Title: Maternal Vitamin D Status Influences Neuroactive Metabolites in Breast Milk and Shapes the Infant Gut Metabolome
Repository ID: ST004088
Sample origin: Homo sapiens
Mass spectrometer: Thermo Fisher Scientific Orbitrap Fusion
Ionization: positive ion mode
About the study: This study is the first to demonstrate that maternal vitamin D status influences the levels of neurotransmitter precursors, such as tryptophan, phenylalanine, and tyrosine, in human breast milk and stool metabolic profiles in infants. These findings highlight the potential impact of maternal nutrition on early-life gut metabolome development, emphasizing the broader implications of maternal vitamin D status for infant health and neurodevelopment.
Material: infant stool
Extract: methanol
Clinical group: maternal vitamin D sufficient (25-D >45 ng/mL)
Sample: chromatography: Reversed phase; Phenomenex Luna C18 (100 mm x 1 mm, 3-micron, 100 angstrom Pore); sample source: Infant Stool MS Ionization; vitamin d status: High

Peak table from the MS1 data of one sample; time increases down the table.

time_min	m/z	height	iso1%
16.42	316.3209	2.3e4	-
16.43	315.1338	3.6e4	19
16.43	139.1117	3.2e4	-
16.43	274.1924	2.7e4	40
16.44	356.2665	1.2e5	-
16.44	436.3150	1.0e5	-
16.44	328.1418	7.0e4	38
16.44	453.3571	2.6e4	-
16.45	433.3309	7.8e4	-
16.47	371.3289	5.5e4	-
16.47	329.2797	5.1e4	25
16.47	273.1233	3.6e4	20
16.47	434.3344	2.4e4	-
16.49	256.0968	2.2e4	-
16.49	393.2902	2.2e4	-
16.50	426.3211	5.3e4	30
16.50	623.2886	3.6e4	44
16.50	265.1511	2.9e4	31
16.51	522.3419	7.1e4	31
16.51	544.2587	3.0e4	32
16.54	535.4098	3.2e4	-
16.55	282.2791	6.3e4	20
16.55	599.4508	3.4e4	42
16.55	524.3398	2.9e4	42
16.56	301.2930	4.5e4	-
16.56	396.2954	2.2e4	-
16.56	368.2644	2.8e4	-
16.57	303.1702	9.7e4	-
16.57	291.0889	5.2e4	-
16.57	302.1624	4.9e4	-
16.57	144.5588	4.0e4	-
16.58	403.2477	1.1e5	29
16.58	538.3555	6.7e4	38
16.58	230.0474	4.6e4	-
16.58	448.3053	4.5e4	33
16.58	208.1907	4.3e4	-
16.58	143.5586	3.9e4	-
16.58	385.2371	3.1e4	34
16.58	281.0601	2.8e4	-
16.58	373.2194	2.7e4	23
16.59	449.3257	5.2e4	-
16.59	229.1200	3.4e4	-
16.59	210.1377	2.9e4	27
16.59	381.3208	2.5e4	-
16.59	135.5725	2.2e4	-
16.59	351.2377	4.2e4	18
16.59	219.1240	2.8e4	-
16.59	218.1238	2.2e4	29
16.60	434.2321	4.1e4	23
16.60	232.0478	3.1e4	-
16.60	293.0893	2.5e4	-
16.60	440.3366	2.3e4	31
16.63	622.2730	8.5e4	74
16.63	251.1642	3.2e4	-
16.66	213.6611	2.5e4	-
16.67	550.3190	1.6e5	38
16.67	371.3288	5.1e4	-
16.67	304.2998	5.1e4	23
16.68	301.1546	5.0e4	-
16.69	429.2995	3.7e4	-
16.70	451.3414	1.5e5	27
16.70	465.3206	1.1e5	20
16.70	328.1418	7.5e4	38
16.70	542.2431	5.9e4	37
16.71	447.3101	1.2e5	31
16.72	554.3502	4.1e4	39
16.72	257.2223	3.5e4	-
16.72	483.3311	3.2e4	31
16.72	409.3421	2.9e4	-
16.73	479.2747	4.8e4	32
16.73	420.2774	2.4e4	-
16.74	335.2369	1.2e5	25
16.74	596.3783	3.1e4	-
16.75	380.2617	4.9e4	-
16.76	155.1067	2.4e4	-
16.76	436.2365	5.1e4	16
16.76	629.8891	3.8e4	53
16.76	407.3122	3.0e4	-
16.76	407.3775	2.3e4	-
16.76	372.2003	2.3e4	-
16.77	453.3400	5.8e4	24
16.77	265.1221	3.6e4	-
16.77	610.9155	3.1e4	40
16.77	407.2212	2.6e4	-
16.78	637.8742	1.3e5	107
16.78	101.8203	4.7e4	-
16.78	456.7497	3.8e4	50
16.78	263.6258	3.2e4	-
16.78	524.2061	3.0e4	34
16.78	242.6108	3.0e4	30
16.78	256.6184	2.8e4	-
16.78	409.5895	2.2e4	-
16.80	435.2391	1.6e5	56
16.80	426.2523	9.3e4	-
16.80	455.7519	9.2e4	59
16.80	264.1243	8.1e4	-
16.80	101.8192	7.5e4	-
16.80	254.1189	6.6e4	33
16.80	243.6300	6.4e4	36
16.80	233.6056	4.3e4	-
16.80	610.4136	4.2e4	-
16.80	433.7405	3.2e4	-
16.80	307.2420	2.7e4	30
16.81	263.1241	9.5e4	-
16.81	639.3739	4.7e4	73
16.81	251.6162	4.4e4	33
16.81	436.7379	3.2e4	-
16.81	271.6309	2.6e4	-
16.82	256.1168	9.1e4	-
16.82	506.1955	6.7e4	33
16.82	463.3050	4.3e4	31
16.82	246.1138	2.5e4	-
16.83	407.2943	1.4e5	-
16.83	449.3258	1.1e5	-
16.83	264.1432	1.1e5	35
16.83	548.2255	6.8e4	-
16.83	629.3870	5.6e4	-
16.83	426.7541	5.3e4	-
16.83	234.6058	5.3e4	-
16.83	480.3314	5.2e4	40
16.83	273.1296	4.3e4	-
16.83	407.3077	2.6e4	-
16.84	636.8695	1.1e5	-
16.84	264.6260	2.3e4	-
16.85	407.2952	1.2e5	-
16.86	407.2988	6.0e4	-
16.86	450.3294	3.2e4	-
16.87	163.0754	1.1e5	11
16.87	636.3630	4.1e4	-
16.87	416.3367	3.2e4	-
16.87	261.1097	6.5e4	19
16.87	425.2446	3.3e4	49
16.88	433.2307	5.8e4	48
16.88	591.3168	4.6e4	-
16.88	587.2855	2.8e4	-
16.88	419.2935	2.4e4	-
16.89	434.7326	3.0e4	-
16.90	635.8607	3.6e4	-
16.90	239.1278	8.3e4	17
16.91	434.2310	6.0e4	-
16.91	405.2775	5.5e4	-
16.91	634.8522	4.3e4	75
16.92	605.2959	4.1e4	-
16.93	263.6182	3.1e4	-
16.93	273.1195	4.0e4	40
16.93	424.2368	3.9e4	49
16.93	572.3574	3.8e4	45
16.93	434.2207	2.5e4	-
16.94	450.3210	1.1e5	31
16.94	545.2064	1.0e5	31
16.94	432.2229	8.8e4	60
16.94	242.6222	7.4e4	38
16.94	433.2233	6.6e4	-
16.94	504.1799	5.4e4	-
16.94	634.3497	2.7e4	-
16.94	101.3153	2.5e4	-
16.95	427.2451	1.5e5	25
16.95	263.1165	1.0e5	-
16.95	271.1216	1.0e5	28
16.95	272.1218	8.7e4	-
16.95	242.6032	6.6e4	28
16.95	351.2318	6.6e4	29
16.95	263.1354	5.1e4	-
16.95	522.1906	4.7e4	26
16.95	241.6031	4.0e4	26
16.95	323.2369	2.7e4	-
16.95	251.6275	2.7e4	-
16.95	243.6010	2.4e4	38
16.96	371.3289	4.7e4	-
16.97	250.1099	2.6e4	-
16.98	405.2467	7.0e4	24
16.98	433.7248	3.0e4	-
16.98	631.2387	2.9e4	-
16.99	264.1142	4.2e4	-
16.99	403.2842	3.2e4	32
16.99	272.6235	2.6e4	-
17.00	451.3414	1.1e5	-
17.01	327.3369	1.1e5	20
17.02	382.2774	2.4e4	-
17.03	366.3004	2.4e4	29
17.03	385.3423	7.3e4	24
17.03	452.3449	3.3e4	-
17.05	415.3204	9.5e4	-
17.05	371.3291	5.1e4	-
17.05	315.1338	2.8e4	-
17.07	465.2016	4.6e4	-
17.07	416.3238	2.6e4	-
17.08	449.3258	7.3e4	31
17.08	466.3523	7.4e4	29
17.11	240.2321	6.8e4	15
17.11	300.2896	4.7e4	22
17.13	639.3012	2.7e4	42
17.14	635.3061	1.6e5	39
17.14	601.2647	1.4e5	37
17.14	413.3048	8.8e4	31
17.14	633.2908	5.9e4	63
17.15	299.1389	3.8e4	18
17.15	150.0372	2.2e4	-
17.17	420.2279	1.4e5	28
17.17	532.3674	7.1e4	37
17.18	303.1702	6.8e4	17
17.19	176.1182	6.2e4	-
17.19	368.1892	2.8e4	25
17.19	295.1440	2.6e4	52
17.19	265.1510	2.5e4	41
17.20	398.3264	6.8e4	26
17.21	341.3526	8.8e4	27
17.21	617.2958	7.2e4	39
17.21	274.1375	3.6e4	-
17.21	549.2377	3.5e4	36
17.21	462.2669	2.2e4	-
17.22	483.3311	4.3e4	29
17.22	572.3785	3.1e4	-
17.22	294.6508	3.0e4	37
17.22	442.3523	8.5e4	28
17.22	429.2996	3.8e4	30
17.22	413.3483	3.6e4	-
17.24	447.3101	1.4e5	29
17.24	370.2046	1.3e5	20
17.24	437.3258	6.2e4	27
17.25	401.3048	1.1e5	27
17.25	371.3289	5.6e4	-
17.25	418.3061	4.8e4	-
17.28	346.3315	3.0e4	22
17.28	440.3449	2.4e4	-
17.29	385.3099	1.2e5	28
17.29	421.3309	1.2e5	29
17.30	456.3679	3.3e4	36
17.31	450.3210	6.9e4	-
17.32	192.1383	1.4e5	14
17.32	439.3414	7.1e4	-
17.34	228.1958	1.2e5	17
17.34	429.2480	3.8e4	-
17.34	184.1696	2.3e4	-
17.34	257.2244	5.0e4	-
17.37	411.3579	5.3e4	25
17.37	453.2302	2.3e4	-
17.41	371.3286	5.6e4	-
17.41	204.9668	3.1e4	-
17.41	569.3248	2.3e4	35
17.42	620.2827	5.8e4	-
17.43	583.2542	8.8e4	35
17.43	406.3062	6.6e4	25
17.44	169.9773	1.6e5	-
17.44	593.3577	2.7e4	36
17.44	397.3243	2.7e4	-
17.45	158.9861	4.0e4	-
17.45	621.2883	3.0e4	31
17.45	466.3059	2.2e4	37
17.46	470.3260	4.5e4	-
17.49	340.1705	4.5e4	-
17.49	465.3207	1.1e5	31
17.49	334.2409	2.5e4	-
17.50	520.3627	4.6e4	30
17.50	285.1233	2.8e4	-
17.51	357.2788	2.9e4	29
17.51	507.1539	2.6e4	50
17.52	397.3098	2.9e4	-
17.52	279.0933	4.8e4	20
17.53	384.2201	1.5e5	23
17.53	384.2929	4.1e4	-
17.54	547.3273	4.0e4	42
17.54	522.3419	4.3e4	37
17.54	548.3510	4.3e4	36
17.56	472.3416	6.8e4	38
17.56	605.3755	5.7e4	26
17.56	467.3363	5.0e4	37
17.56	449.3258	4.2e4	27
17.56	492.3678	4.2e4	37
17.56	463.3049	3.8e4	30
17.56	435.3465	2.5e4	25
17.56	439.3639	2.2e4	32
17.58	453.3570	1.3e5	28
17.58	451.3414	7.2e4	28
17.58	468.3679	3.4e4	-
17.58	371.3346	2.2e4	-
17.59	425.3452	5.0e4	14
17.59	371.3291	4.7e4	-
17.59	349.2238	2.5e4	-
17.62	348.2204	1.3e5	-
17.62	328.3210	4.6e4	-
17.62	591.3597	3.7e4	28
17.63	176.1182	7.9e4	12
17.63	450.3573	7.7e4	-
17.64	506.2405	6.6e4	-
17.64	355.2724	5.3e4	-
17.64	545.2618	4.7e4	-
17.64	636.4093	3.8e4	-
17.64	504.2383	3.2e4	-
17.64	636.1626	2.5e4	-
17.65	248.1193	6.2e4	-
17.65	355.2755	6.2e4	-
17.65	246.6231	2.8e4	-
17.66	437.2545	1.5e5	-
17.66	355.2738	5.6e4	-
17.66	436.3417	4.0e4	27
17.67	640.3948	1.3e5	-
17.67	436.2543	8.9e4	54
17.67	428.7696	4.6e4	-
17.67	374.2621	4.0e4	-
17.67	632.4102	3.7e4	37
17.67	253.6242	2.7e4	-
17.67	247.1216	1.4e5	38
17.67	337.2526	8.9e4	27
17.67	451.3607	2.5e4	-
17.68	409.2946	1.4e5	33
17.68	438.2521	5.7e4	-
17.68	417.2997	4.2e4	-
17.68	519.2271	3.8e4	-
17.68	256.1269	3.8e4	-
17.68	251.6162	3.2e4	-
17.68	508.2359	2.9e4	-
17.69	428.2680	1.1e5	13
17.69	503.2322	9.7e4	-
17.69	246.1214	7.5e4	-
17.69	435.2464	5.5e4	53
17.69	344.1890	3.5e4	-
17.69	632.9122	3.2e4	-
17.69	335.2369	3.2e4	29
17.69	252.6242	3.1e4	42
17.69	509.2185	3.0e4	31
17.69	398.3263	2.8e4	-
17.70	544.2587	1.5e5	-
17.70	431.2764	1.5e5	38
17.70	452.3366	1.3e5	28
17.70	639.8923	1.2e5	-
17.70	640.8969	9.5e4	115
17.70	437.7561	7.9e4	-
17.70	639.3879	6.5e4	-
17.70	429.2607	5.9e4	31
17.70	521.2427	5.9e4	38
17.70	555.3503	5.3e4	-
17.70	638.8848	4.6e4	-
17.70	468.3314	4.4e4	-
17.70	427.2414	3.3e4	74
17.70	436.2465	2.7e4	69
17.70	265.1511	2.6e4	-
17.70	547.2667	2.5e4	-
17.70	477.3317	2.2e4	-
17.70	358.2729	2.2e4	-
17.71	129.0546	6.8e4	-
17.71	427.2602	4.1e4	63
17.71	508.2112	3.9e4	-
17.71	438.7538	3.4e4	-
17.73	508.3626	8.7e4	34
17.74	554.3468	1.0e5	-
17.74	243.6300	4.9e4	-
17.75	541.1087	2.6e4	-
17.77	539.1106	5.1e4	29
17.77	159.1573	3.5e4	-
17.80	216.1958	4.6e4	14
17.82	371.3266	4.0e4	-
17.82	332.3311	3.0e4	28
17.83	385.2372	2.5e4	34
17.85	435.3465	6.7e4	30
17.87	227.6767	2.6e4	29
17.92	330.3366	5.9e4	21
17.92	552.3315	7.6e4	37
17.92	541.1262	7.6e4	31
17.93	294.7509	5.0e4	-
17.96	372.6261	3.4e4	-
17.96	410.2980	2.9e4	-
17.96	373.6339	2.4e4	49
17.97	360.2931	4.8e4	26
17.97	601.2646	4.3e4	-
17.97	357.3111	3.7e4	24
17.99	249.2060	1.4e5	14
17.99	409.2946	1.1e5	-
17.99	294.2638	5.8e4	19
17.99	469.2250	4.8e4	-
17.99	319.1903	2.6e4	29
18.00	450.3210	7.3e4	27
18.01	271.1879	7.2e4	16
18.01	491.2781	3.1e4	26
18.01	350.6314	2.5e4	-
18.03	444.3680	1.2e5	28
18.03	225.1485	4.5e4	-
18.04	424.3419	5.8e4	-
18.04	397.3099	5.6e4	37
18.04	172.1696	3.6e4	-
18.04	435.2706	2.5e4	-
18.05	417.3361	1.5e5	-
18.05	415.3205	6.4e4	30
18.05	454.3605	3.9e4	-
18.05	470.3835	3.3e4	-
18.05	146.9613	3.2e4	-
18.05	468.3679	2.3e4	-
18.05	399.3255	1.1e5	31
18.05	357.2788	2.3e4	-
18.07	418.3395	4.7e4	17
18.07	599.4144	2.5e4	36
18.07	216.1383	2.4e4	-
18.08	451.3414	1.1e5	29
18.08	453.3571	1.0e5	-
18.08	381.3150	4.6e4	28
18.08	378.2669	3.4e4	19
18.08	433.3309	3.0e4	41
18.08	412.3419	2.5e4	-
18.10	360.2567	4.1e4	-
18.10	291.1703	4.0e4	-
